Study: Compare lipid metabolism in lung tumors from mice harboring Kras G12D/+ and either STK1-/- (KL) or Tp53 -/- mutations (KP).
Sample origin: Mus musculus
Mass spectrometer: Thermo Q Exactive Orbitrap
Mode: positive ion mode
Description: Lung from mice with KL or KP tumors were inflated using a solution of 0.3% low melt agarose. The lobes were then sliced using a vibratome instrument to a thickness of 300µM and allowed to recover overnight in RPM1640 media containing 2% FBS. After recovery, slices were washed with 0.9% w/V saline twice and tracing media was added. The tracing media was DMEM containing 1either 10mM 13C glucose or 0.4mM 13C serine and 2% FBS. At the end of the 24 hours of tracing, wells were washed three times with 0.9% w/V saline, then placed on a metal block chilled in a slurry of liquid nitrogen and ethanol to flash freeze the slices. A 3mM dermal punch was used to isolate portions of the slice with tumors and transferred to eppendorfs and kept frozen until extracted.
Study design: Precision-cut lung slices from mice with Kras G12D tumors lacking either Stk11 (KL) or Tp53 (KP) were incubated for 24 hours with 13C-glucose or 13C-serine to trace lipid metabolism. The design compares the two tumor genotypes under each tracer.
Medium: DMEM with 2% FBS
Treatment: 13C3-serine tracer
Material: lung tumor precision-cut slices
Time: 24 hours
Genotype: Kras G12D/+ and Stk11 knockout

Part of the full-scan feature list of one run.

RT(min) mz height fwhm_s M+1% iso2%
11.13 1489.068 1.1e6 3 86 -
11.13 583.508 6.4e5 6 - -
11.14 1427.032 6.7e6 5 96 42
11.14 1450.084 4.3e6 4 81 36
11.14 1586.072 2.7e6 5 93 54
11.14 1620.093 1.5e6 5 - -
11.14 544.303 1.2e6 5 - -
11.14 1405.074 1.0e6 4 82 -
11.14 792.574 9.8e5 6 - -
11.14 1459.140 7.8e5 3 91 -
11.14 954.605 6.0e5 7 - -
11.15 1383.025 1.4e6 6 31 -
11.15 1024.677 3.0e6 4 - -
11.15 1470.054 1.3e6 4 108 -
11.15 731.521 1.2e6 5 - -
11.15 828.574 1.0e6 8 55 -
11.15 741.527 6.3e5 6 - -
11.15 518.493 6.1e5 6 - -
11.16 679.449 2.7e6 5 48 -
11.16 792.553 1.4e6 7 - -
11.16 1621.098 1.3e6 5 68 -
11.16 659.511 1.3e6 7 55 -
11.16 738.505 1.2e6 13 - -
11.16 713.510 9.6e5 4 - -
11.16 1231.779 8.3e5 5 - -
11.17 708.552 3.8e6 6 48 -
11.17 1520.038 2.5e6 5 96 60
11.17 1382.021 1.6e6 6 - -
11.17 742.477 6.0e5 4 - -
11.18 1515.085 6.3e6 5 78 43
11.18 1511.053 3.0e6 4 78 52
11.18 784.584 1.9e6 6 55 -
11.18 897.621 9.9e5 6 69 -
11.18 760.584 9.0e5 8 50 -
11.19 787.487 7.5e5 5 - -
11.19 809.584 7.0e5 8 - -
11.20 677.559 6.5e6 5 56 54
11.20 721.585 5.0e6 5 48 17
11.20 565.519 2.5e6 10 - -
11.20 1613.092 2.1e6 6 - -
11.20 770.532 1.1e6 11 - -
11.20 932.845 9.3e5 11 - -
11.20 698.557 8.4e5 5 - -
11.20 1441.045 6.5e5 3 - -
11.20 761.514 6.2e5 5 - -
11.21 1660.088 3.0e6 4 113 61
11.21 933.545 1.1e6 5 - -
11.21 1548.070 7.9e5 6 - -
11.21 1629.115 7.2e5 4 86 -
11.22 662.475 6.2e6 6 36 10
11.22 1678.120 1.4e6 3 50 -
11.22 831.557 1.0e6 6 - -
11.22 538.519 9.6e5 6 - -
11.22 1405.026 8.0e5 4 94 -
11.22 1636.088 5.4e6 4 99 46
11.22 774.563 5.3e6 5 46 -
11.22 736.490 3.2e6 5 57 -
11.22 1612.088 2.4e6 6 - -
11.22 808.582 1.0e6 5 - -
11.22 587.539 9.5e5 9 - -
11.22 764.580 7.9e5 6 - -
11.23 710.510 1.3e6 4 - -
11.23 622.480 8.9e5 5 - -
11.23 760.548 8.2e5 3 - -
11.23 603.292 8.1e5 7 - -
11.24 731.529 6.3e6 2 - -
11.24 783.552 1.4e6 5 47 -
11.24 1653.113 1.1e6 5 119 78
11.24 774.710 7.2e5 9 - -
11.24 934.549 6.8e5 4 - -
11.25 1432.037 6.9e6 5 91 -
11.25 1774.120 6.2e6 4 99 57
11.25 1750.120 3.0e6 5 83 60
11.25 807.556 2.7e6 8 - -
11.25 583.323 1.7e6 5 30 -
11.25 822.563 1.4e6 6 - -
11.25 866.573 1.4e6 4 - -
11.25 1524.073 9.0e5 2 73 -
11.25 827.663 7.3e5 5 - -
11.25 842.590 6.5e5 4 - -
11.26 1503.063 2.6e6 9 89 -
11.26 1791.147 1.8e6 3 95 64
11.26 1615.079 1.7e6 6 113 -
11.26 1591.077 1.6e6 5 97 79
11.26 762.600 1.6e6 5 - -
11.27 765.536 4.5e6 10 - -
11.27 909.545 4.1e6 6 64 -
11.27 750.504 2.1e6 6 49 -
11.27 1650.087 1.4e6 7 - -
11.27 1768.149 9.7e5 3 76 -
11.27 566.522 7.7e5 9 - -
11.27 645.545 7.1e5 7 - -
11.28 620.565 4.9e6 6 60 14
11.28 1456.036 4.4e6 4 89 -
11.28 809.605 3.2e6 5 47 -
11.28 675.589 2.6e6 5 39 -
11.28 805.574 2.3e6 6 - -
11.28 1663.107 1.5e6 7 53 41
11.28 735.572 1.2e6 16 - -
11.28 860.805 8.4e5 7 71 -
11.28 1680.134 6.7e5 2 - -
11.29 693.600 5.1e6 4 43 15
11.29 865.569 3.0e6 7 - -
11.29 1506.048 2.7e6 3 82 -
11.29 1723.100 2.4e6 5 129 78
11.29 926.807 6.1e5 6 - -
11.29 594.485 5.9e5 5 - -
11.29 1527.062 2.0e6 6 96 -
11.29 1551.062 1.1e6 4 96 -
11.29 763.603 9.2e5 6 - -
11.30 1699.100 2.4e6 5 102 85
11.30 712.527 1.9e6 5 44 -
11.30 649.401 1.3e6 3 50 -
11.30 858.524 1.1e6 11 - -
11.30 806.577 8.8e5 5 - -
11.30 1585.068 7.2e5 4 - -
11.30 1673.081 7.1e5 7 - -
11.31 686.475 3.6e6 4 41 -
11.31 727.576 2.6e6 5 - -
11.31 1482.051 2.6e6 5 78 -
11.31 1420.038 1.7e6 3 61 -
11.31 1675.095 1.6e6 7 111 70
11.31 798.564 1.5e6 5 - -
11.31 1617.091 1.5e6 7 70 -
11.31 1601.080 1.4e6 5 95 71
11.31 1396.036 1.3e6 4 55 -
11.31 1651.091 1.3e6 4 - -
11.31 1470.053 1.1e6 4 116 -
11.31 1728.121 8.5e5 5 - -
11.31 736.527 7.6e5 5 74 -
11.31 1561.068 6.3e5 5 - -
11.32 1458.052 6.3e6 8 87 -
11.32 766.538 4.6e6 7 48 10
11.32 742.537 3.6e6 15 - -
11.32 1577.078 1.6e6 4 77 54
11.32 800.519 1.2e6 6 - -
11.32 844.613 1.1e6 6 - -
11.32 845.529 1.0e6 5 - -
11.32 873.621 8.3e5 7 - -
11.32 715.510 8.2e5 5 - -
11.32 688.527 7.5e5 11 - -
11.32 1491.063 6.8e5 3 137 -
11.32 1517.065 6.7e5 4 - -
11.33 1434.051 4.9e6 12 89 -
11.33 1553.077 4.6e6 6 84 41
11.33 1649.083 1.6e6 9 - -
11.33 1532.073 1.6e6 4 95 -
11.33 1624.080 1.2e6 8 - -
11.33 1635.083 9.9e5 7 - -
11.33 1686.103 7.4e5 8 112 92
11.33 813.975 7.1e5 5 - -
11.33 810.506 6.9e5 4 - -
11.33 1520.080 6.5e5 8 - -
11.33 1674.083 6.4e5 4 - -
11.34 1422.052 4.1e6 5 77 41
11.34 606.544 1.7e6 12 - -
11.34 1467.063 1.2e6 3 62 -
11.34 520.508 9.1e5 4 - -
11.34 1028.700 6.2e5 4 - -
11.35 1508.066 5.9e6 6 104 -
11.35 662.511 5.0e6 6 - -
11.35 1611.084 2.4e6 5 95 -
11.35 1587.083 2.3e6 6 95 79
11.35 795.582 1.6e6 5 - -
11.35 1446.052 1.6e6 7 - -
11.35 1542.072 1.2e6 10 117 -
11.35 856.594 1.0e6 6 - -
11.35 1550.087 9.9e5 5 - -
11.35 1566.077 8.6e5 8 - -
11.35 1619.104 8.6e5 12 - -
11.35 1568.080 6.7e5 6 - -
11.35 1472.066 6.6e5 11 - -
11.35 1529.079 6.6e6 5 89 50
11.35 757.546 5.8e6 5 - -
11.35 743.541 1.5e6 17 - -
11.35 1026.693 1.1e6 5 - -
11.35 1563.084 1.1e6 7 99 71
11.35 1574.087 8.3e5 4 123 -
11.35 1518.074 6.5e5 8 - -
11.36 838.594 1.5e6 5 - -
11.36 1652.093 1.1e6 8 - -
11.36 1600.081 1.0e6 6 - -
11.37 663.514 2.0e6 6 - -
11.37 776.520 1.5e6 7 46 -
11.37 1447.055 1.3e6 7 - -
11.37 821.531 1.3e6 7 53 -
11.37 1567.077 1.2e6 7 - -
11.37 1614.094 1.1e6 6 - -
11.37 636.496 9.6e5 6 - -
11.37 1648.079 8.0e5 8 - -
11.37 834.562 7.4e5 6 - -
11.37 802.557 6.7e5 4 - -
11.38 913.580 4.9e6 7 72 23
11.38 666.533 3.2e6 5 - -
11.38 797.530 2.4e6 8 - -
11.38 694.479 1.5e6 5 41 -
11.38 786.507 1.3e6 5 - -
11.38 1625.083 1.1e6 12 63 84
11.38 1496.067 7.1e5 8 - -
11.38 1545.084 6.0e5 3 - -
11.39 796.549 1.4e6 7 65 -
11.39 839.598 1.1e6 5 - -
11.39 657.234 9.6e5 6 - -
11.39 758.567 9.0e5 3 - -
11.39 526.292 8.4e5 6 - -
11.39 823.568 6.2e5 8 - -
11.40 1394.058 2.0e6 5 69 43
11.40 808.584 1.0e6 4 - -
11.40 1419.025 8.8e5 5 - -
11.40 827.591 6.9e5 5 - -
11.40 786.563 5.9e5 5 - -
11.41 736.584 6.3e6 5 50 17
11.41 738.542 3.2e6 7 56 -
11.41 814.593 2.9e6 5 53 -
11.41 810.563 1.5e6 5 71 -
11.41 598.572 1.3e6 5 - -
11.41 923.638 9.0e5 5 - -
11.41 1442.020 8.8e5 3 70 -
11.41 1544.081 8.4e5 9 - -
11.41 932.846 7.2e5 4 - -
11.41 1604.097 6.6e5 6 - -
11.42 834.525 2.2e6 11 - -
11.42 824.579 2.1e6 7 41 -
11.42 851.562 1.1e6 4 - -
11.42 698.557 9.6e5 5 - -
11.42 620.465 7.2e5 6 - -
11.42 822.563 6.9e5 5 - -
11.42 591.534 6.1e6 6 44 12
11.42 785.606 5.2e6 4 45 18
11.42 753.523 3.9e6 8 - -
11.42 768.580 2.3e6 5 46 -
11.42 715.575 2.1e6 6 34 -
11.42 716.566 1.5e6 2 - -
11.42 763.547 1.4e6 5 - -
11.42 531.462 1.1e6 3 - -
11.42 766.594 9.5e5 4 - -
11.42 782.578 8.8e5 5 - -
11.42 554.514 8.0e5 3 - -
11.42 1580.099 7.9e5 5 - -
11.43 784.585 3.0e6 5 37 -
11.43 809.572 2.5e6 5 - -
11.43 826.566 2.4e6 2 30 -
11.43 745.585 2.2e6 5 59 -
11.43 534.488 2.2e6 4 33 -
11.43 1558.082 1.1e6 12 107 -
11.43 540.534 9.5e5 6 - -
11.43 786.528 7.6e5 4 - -
11.43 778.596 7.3e5 4 - -
11.43 1473.072 6.6e5 5 - -
11.44 746.533 3.1e6 6 41 -
11.44 826.536 2.2e6 5 39 -
11.44 1608.100 1.8e6 5 89 -
11.44 741.543 1.8e6 4 - -
11.44 850.559 1.4e6 8 - -
11.44 667.511 8.9e5 6 - -
11.44 738.658 7.6e5 5 - -
11.45 842.590 7.8e6 4 51 14
11.45 1584.099 2.9e6 4 86 -
11.45 772.547 1.7e6 5 49 -
11.45 516.426 1.1e6 4 - -
11.45 741.670 1.1e6 7 66 -
11.45 696.496 1.0e6 4 - -
11.45 1569.093 8.1e5 5 - -
11.45 679.565 7.1e5 5 - -
11.45 868.606 6.0e5 4 - -
11.46 1448.068 5.3e6 5 95 40
11.46 808.568 5.2e6 5 - -
11.46 825.564 3.4e6 4 45 -
11.46 564.429 1.7e6 4 38 -
11.46 1522.084 1.7e6 4 94 72
11.46 777.563 1.6e6 4 45 -
11.46 1453.099 1.5e6 4 62 -
11.46 1255.789 1.4e6 4 61 30
11.46 760.583 1.1e6 8 65 -
11.46 790.573 1.0e6 4 56 -
11.46 540.498 9.5e5 4 - -
11.46 714.543 9.1e5 7 - -
11.46 1492.037 7.8e5 3 99 -
11.46 809.516 7.0e5 5 - -
11.46 829.678 6.9e5 5 - -
11.46 910.549 6.7e5 6 - -
11.46 771.516 6.1e5 7 - -
11.47 646.582 2.6e6 5 49 -
11.47 835.621 2.5e6 4 50 -
11.47 802.535 2.4e6 4 56 -
11.47 856.591 8.1e5 4 60 -
11.47 1564.115 7.6e5 5 - -
11.48 1474.083 6.8e6 4 91 39
11.48 1499.086 3.1e6 3 - -
11.48 1479.115 1.8e6 3 101 57
11.48 818.592 1.5e6 6 - -
11.48 691.574 1.3e6 4 - -
11.48 1540.111 9.8e5 8 - -
11.48 1518.052 9.4e5 3 64 -
11.49 841.568 4.9e6 6 42 8
11.49 688.527 3.3e6 6 48 -
11.49 748.549 3.1e6 8 44 -
11.49 637.555 3.0e6 5 46 -
11.49 894.600 2.2e6 4 50 -
11.49 1634.115 1.8e6 4 123 -
11.49 666.507 1.8e6 8 - -
11.49 722.563 1.3e6 5 - -
11.49 914.611 6.1e5 5 - -
11.49 1570.098 5.9e5 3 - -
11.49 897.584 3.0e6 4 58 26
11.49 1659.117 1.0e6 4 - -
11.49 676.490 9.6e5 4 52 -
11.49 1446.092 9.4e5 3 - -
11.49 1495.055 6.9e5 4 - -
11.50 762.600 1.1e6 4 - -
11.51 1421.105 6.3e6 4 98 50
11.51 1507.120 3.8e6 3 76 41
11.51 636.496 3.5e6 5 - -
11.51 1581.137 2.4e6 3 108 49
11.51 1426.137 1.8e6 3 117 56
11.51 1465.073 1.2e6 2 127 62
11.51 1458.108 1.1e6 3 - -
11.51 597.487 7.3e5 3 - -
11.51 641.550 7.2e5 6 - -
11.51 1470.049 6.1e5 2 - -
11.52 1557.136 4.2e6 3 99 47
11.52 681.523 4.0e6 5 36 -
11.52 1610.113 2.1e6 4 94 -
11.52 741.525 1.1e6 10 - -
11.52 1541.119 9.4e5 3 90 -
11.52 573.487 7.6e5 3 - -
11.53 712.525 6.7e6 4 55 -
11.53 613.555 3.5e6 4 33 -
11.53 1441.072 3.4e6 3 91 42
11.53 873.584 2.9e6 5 64 21
11.53 1418.076 2.3e6 4 41 -
11.53 1393.109 2.1e6 3 78 -
11.53 751.548 1.1e6 4 - -
11.53 1494.052 9.3e5 4 - -
11.54 661.527 4.0e6 4 41 -
11.54 1533.137 3.1e6 3 80 35
11.54 776.579 2.7e6 5 60 -
11.54 836.521 1.8e6 4 83 -
11.54 1586.108 1.6e6 4 - -
11.54 637.498 1.2e6 5 - -
11.54 1432.091 1.1e6 3 - -
11.54 1495.120 1.0e6 3 103 -
11.55 579.534 7.7e6 4 42 -
11.55 768.574 2.4e6 4 56 -
11.55 865.579 2.3e6 4 - -
11.55 1420.036 1.8e6 8 119 -
11.55 762.542 1.5e6 4 - -
11.55 810.600 1.0e6 2 - -
11.56 700.573 7.5e6 4 46 -
11.56 783.562 6.6e6 5 17 -
11.56 1424.068 5.5e6 4 84 32
11.56 1498.083 2.9e6 5 - -
11.56 682.561 2.5e6 5 48 -
11.56 1396.075 2.0e6 4 83 -
11.56 1518.061 1.0e6 6 - -
11.56 882.606 2.2e6 6 - -
11.57 866.583 1.2e6 7 - -
11.57 520.508 1.1e6 9 - -
11.58 1420.075 1.4e6 7 - -
11.59 1434.051 2.9e6 6 96 -
11.59 833.578 1.5e6 6 - -
11.59 1572.113 1.1e6 7 - -
11.60 734.569 1.2e6 3 - -
11.60 1542.074 6.4e5 5 - -
11.61 1545.088 1.4e6 14 - -
11.61 1070.294 1.2e6 3 - -
11.62 1411.062 7.4e5 4 - -
11.63 1444.037 7.5e6 4 91 42
11.63 714.541 6.0e6 7 47 -
11.63 1426.028 2.0e6 3 93 -
11.63 1519.064 1.3e6 5 - -
11.63 1450.083 6.8e6 4 73 -
11.63 1483.093 6.4e6 4 62 46
11.63 812.522 4.5e6 6 43 -
11.63 670.480 3.4e6 7 35 -
11.63 1494.051 3.2e6 4 72 -
11.63 1474.083 2.5e6 5 120 -
11.63 1421.077 1.5e6 4 62 -
11.63 604.538 8.9e5 3 - -
11.64 655.566 3.7e6 4 59 22
11.64 1470.090 3.3e6 3 58 -
11.64 1370.022 2.9e6 4 62 -
11.64 932.622 2.6e6 6 57 -
11.64 1496.096 2.5e6 3 98 -
11.64 1586.114 1.6e6 4 105 -
11.64 578.522 1.5e6 4 - -
11.64 523.472 1.4e6 4 - -
11.64 739.544 1.2e6 4 - -
11.65 814.559 6.6e6 6 52 -
11.65 880.584 4.5e6 3 66 -
11.65 715.509 4.0e6 4 - -
11.65 762.506 2.8e6 5 - -
11.65 766.594 2.6e6 4 52 -
11.65 818.569 2.6e6 4 49 -
11.65 915.595 2.5e6 5 - -
11.65 1563.118 2.4e6 4 - -
11.65 839.552 1.9e6 3 - -
11.65 657.235 1.2e6 4 66 -
11.66 777.564 7.8e6 4 53 -
11.66 793.569 5.8e6 5 - -
